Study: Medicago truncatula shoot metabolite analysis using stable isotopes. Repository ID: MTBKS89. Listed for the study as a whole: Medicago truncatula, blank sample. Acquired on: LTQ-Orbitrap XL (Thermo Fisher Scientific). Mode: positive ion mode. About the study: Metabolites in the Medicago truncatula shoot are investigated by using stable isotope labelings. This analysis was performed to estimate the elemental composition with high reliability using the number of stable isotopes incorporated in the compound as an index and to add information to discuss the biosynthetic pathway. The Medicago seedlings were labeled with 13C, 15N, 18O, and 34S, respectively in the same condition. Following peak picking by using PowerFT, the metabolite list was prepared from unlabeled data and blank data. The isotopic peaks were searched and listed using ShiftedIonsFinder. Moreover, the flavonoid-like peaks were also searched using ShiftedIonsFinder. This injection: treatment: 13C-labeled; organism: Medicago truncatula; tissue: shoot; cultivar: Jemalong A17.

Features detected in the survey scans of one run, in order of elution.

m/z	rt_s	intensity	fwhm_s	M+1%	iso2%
452.226	782	1.5e5	10	-	-
176.092	784	2.3e5	12	-	-
337.155	787	6.9e5	14	32	-
333.141	787	6.4e5	16	-	-
340.103	787	4.5e5	16	-	-
332.138	787	4.1e5	16	-	-
341.106	787	3.7e5	16	-	-
339.100	787	3.6e5	16	-	-
318.121	787	3.0e5	16	-	-
145.115	787	2.9e5	11	-	-
319.125	787	2.6e5	14	-	-
146.118	787	2.5e5	9	-	-
317.118	787	2.4e5	16	-	-
338.096	787	2.4e5	16	-	-
300.111	787	2.3e5	14	-	-
339.162	787	2.1e5	12	-	-
342.110	787	2.1e5	16	-	-
301.114	787	2.0e5	16	-	-
299.107	787	1.9e5	16	-	-
144.112	787	1.8e5	9	-	-
316.114	787	1.7e5	16	-	-
128.088	787	1.7e5	11	-	-
282.100	787	1.6e5	16	-	-
129.092	787	1.5e5	7	-	-
320.128	787	1.4e5	14	-	-
337.093	787	1.3e5	16	-	-
283.103	787	1.2e5	16	-	-
363.179	787	1.2e5	16	-	-
127.085	787	1.2e5	9	-	-
298.104	787	1.2e5	14	-	-
275.128	789	4.1e5	7	-	-
274.125	789	1.4e5	7	-	-
311.107	793	1.2e5	13	-	-
237.087	795	2.3e5	11	-	-
279.185	797	2.5e5	9	-	-
262.159	797	2.1e5	9	-	-
261.155	797	2.0e5	9	-	-
280.189	797	1.9e5	9	-	-
284.141	797	1.8e5	9	-	-
283.137	797	1.7e5	9	-	-
